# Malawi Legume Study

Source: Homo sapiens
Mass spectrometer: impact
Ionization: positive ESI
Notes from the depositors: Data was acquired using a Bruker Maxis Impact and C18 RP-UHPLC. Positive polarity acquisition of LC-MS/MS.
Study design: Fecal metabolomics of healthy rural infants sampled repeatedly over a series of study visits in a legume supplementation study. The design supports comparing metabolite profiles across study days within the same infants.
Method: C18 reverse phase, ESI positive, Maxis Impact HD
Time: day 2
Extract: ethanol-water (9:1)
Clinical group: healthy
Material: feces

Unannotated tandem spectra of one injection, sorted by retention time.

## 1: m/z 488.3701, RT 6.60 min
mz,I
103.075,439
158.978,379
177.015,515
178.018,333
198.999,318
233.104,439
248.924,394
265.076,530
289.153,348
313.276,817
352.117,379
357.119,424
384.199,500
435.331,348
455.390,379
486.041,363
486.367,545
488.371,999

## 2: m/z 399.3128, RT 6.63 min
mz,I
85.027,113
126.028,65
134.041,72
136.964,74
161.100,50
171.006,53
209.122,77
221.225,58
246.909,53
255.093,84
305.012,101
327.994,58
332.956,70
341.319,53
379.308,53
382.407,58
387.014,58
399.310,999

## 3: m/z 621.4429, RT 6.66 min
mz,I
243.939,160
245.938,310
246.924,170
247.933,217
267.941,145
274.935,146
285.953,143
289.945,167
329.958,140
331.955,170
393.972,167
413.976,263
455.988,164
475.991,209
477.992,298
540.004,547
558.022,227
619.438,999

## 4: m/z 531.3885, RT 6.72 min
mz,I
161.133,28
164.011,127
228.914,27
242.139,32
286.841,28
299.130,32
306.870,28
307.744,30
311.904,38
349.197,35
398.900,27
412.081,28
446.863,30
474.006,31
483.231,28
491.045,28
528.386,36
531.388,999

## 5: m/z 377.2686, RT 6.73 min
mz,I
88.038,65
95.016,46
109.102,52
133.088,123
178.134,44
179.117,59
191.183,50
195.123,115
196.128,84
229.113,44
283.324,50
284.856,69
287.232,48
331.218,52
331.991,46
360.201,56
367.985,46
377.272,999

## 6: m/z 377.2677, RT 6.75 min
mz,I
107.968,65
109.067,62
133.086,114
170.014,57
195.123,528
252.858,62
267.007,65
295.208,70
330.919,73
331.831,76
334.657,87
335.175,70
342.184,84
343.220,57
359.289,81
368.256,70
374.768,70
377.271,999

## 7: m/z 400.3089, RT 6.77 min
mz,I
82.945,403
85.027,999
85.101,368
101.093,701
115.959,456
136.933,420
144.101,438
175.029,368
209.036,491
212.924,684
250.136,491
256.902,385
283.258,420
293.937,438
311.184,368
339.667,491
340.348,561
373.025,508

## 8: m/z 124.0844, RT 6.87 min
mz,I
81.066,50
124.086,999

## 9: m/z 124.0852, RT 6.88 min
mz,I
81.069,60
115.963,41
124.087,999

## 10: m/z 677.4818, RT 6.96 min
mz,I
109.100,65
184.067,55
226.232,78
282.276,51
299.067,76
324.332,53
333.171,57
370.370,70
382.271,49
536.536,100
537.488,74
538.515,207
539.527,149
540.532,51
639.053,61
674.404,53
675.545,59
677.484,999

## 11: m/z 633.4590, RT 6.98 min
mz,I
145.106,59
167.034,63
213.057,75
246.936,47
264.281,47
265.003,65
268.265,45
271.104,55
272.244,39
308.150,47
321.131,79
365.139,45
414.259,61
520.519,41
612.742,67
624.407,43
631.329,65
633.456,999

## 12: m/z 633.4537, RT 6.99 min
mz,I
104.111,30
173.962,29
201.135,72
226.958,31
231.061,41
264.034,40
266.888,27
279.923,29
299.002,29
357.093,56
374.245,37
422.889,33
430.116,29
437.304,33
496.468,37
547.369,45
631.503,44
633.456,999

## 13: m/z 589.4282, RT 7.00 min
mz,I
138.978,60
159.113,65
172.977,56
182.078,51
226.963,91
242.281,51
337.112,67
342.249,56
393.179,51
464.327,80
494.333,51
508.152,80
512.205,60
523.197,73
540.347,51
586.105,89
587.333,51
589.430,999

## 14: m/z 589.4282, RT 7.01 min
mz,I
133.107,48
168.069,45
180.961,32
195.967,34
228.974,31
233.988,31
279.215,34
318.230,31
334.274,30
343.170,67
355.119,31
425.714,34
493.743,36
526.296,34
549.061,45
551.345,36
587.402,31
589.431,999

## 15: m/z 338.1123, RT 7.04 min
mz,I
123.117,574
138.098,553
140.149,659
174.996,702
177.115,510
205.891,468
207.017,425
209.092,447
219.822,532
239.025,999
246.903,489
267.131,489
336.127,447
336.240,404
336.360,425

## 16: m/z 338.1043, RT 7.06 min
mz,I
97.101,140
112.021,140
125.122,128
134.024,128
174.104,171
174.133,134
208.911,171
234.941,97
273.067,128
281.094,231
286.896,104
303.035,116
317.204,128
319.280,140
332.900,122
338.108,999

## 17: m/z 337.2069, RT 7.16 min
mz,I
151.096,537
155.035,462
183.033,666
185.010,629
185.051,388
189.008,999
192.956,425
195.065,444
201.025,388
209.060,425
211.005,888
213.046,388
213.085,629
233.089,462
266.802,629
321.283,555
335.147,610
335.224,869

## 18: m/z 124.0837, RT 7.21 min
mz,I
81.068,58
83.059,48
115.963,39
124.087,999

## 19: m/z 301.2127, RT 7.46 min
mz,I
85.098,35
95.083,12
109.107,11
113.127,14
123.111,13
180.181,15
182.161,13
240.212,13
240.240,48
241.249,17
246.236,17
258.254,193
259.236,11
259.260,17
263.245,11
276.259,51
280.764,19
301.212,999

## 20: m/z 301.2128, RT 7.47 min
mz,I
83.049,49
84.091,69
85.104,54
105.076,39
111.079,56
111.121,67
124.116,88
186.864,56
240.247,240
241.103,49
257.258,75
258.249,296
258.279,41
259.258,110
276.249,47
282.283,43
298.987,43
301.212,999

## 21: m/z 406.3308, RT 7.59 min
mz,I
83.086,51
98.982,42
184.076,61
184.891,37
237.047,30
291.927,34
304.818,31
336.174,37
339.226,109
357.190,28
357.229,30
360.320,145
361.242,64
377.238,37
385.224,30
388.399,36
404.257,39
406.334,999

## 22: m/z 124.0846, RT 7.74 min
mz,I
84.054,32
116.971,28
124.087,999

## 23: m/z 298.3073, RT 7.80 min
mz,I
81.070,94
108.044,64
109.868,61
122.004,91
183.110,77
184.879,81
185.138,91
222.218,67
235.208,67
238.253,121
252.851,57
256.258,114
257.134,67
257.262,289
258.269,74
261.199,81
275.222,71
298.310,999

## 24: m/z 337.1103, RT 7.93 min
mz,I
82.944,418
184.073,999
184.891,400
208.101,454
262.871,454
272.855,291
319.292,309
329.172,581

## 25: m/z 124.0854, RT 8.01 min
mz,I
84.060,32
124.087,999

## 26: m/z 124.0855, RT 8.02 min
mz,I
83.059,33
115.962,57
124.087,999

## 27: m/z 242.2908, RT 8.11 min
mz,I
95.048,999
130.972,656
184.894,937
203.905,531
231.896,718

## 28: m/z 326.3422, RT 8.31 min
mz,I
90.976,51
96.895,57
126.974,97
155.016,59
184.888,167
202.903,78
227.135,57
231.873,65
233.039,57
243.145,62
261.902,70
269.156,81
270.318,59
278.840,54
284.301,145
324.300,75
324.325,70
326.345,999

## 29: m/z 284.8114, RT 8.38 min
mz,I
85.103,419
97.083,322
99.118,435
203.889,387
223.889,306
233.887,355
235.918,322
242.124,516
247.237,322
251.919,725
257.128,355
261.849,387
261.904,725
270.162,306
279.904,999
280.907,290
281.903,516

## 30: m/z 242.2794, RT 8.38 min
mz,I
86.104,791
184.885,666
226.059,832
232.900,832
235.890,999
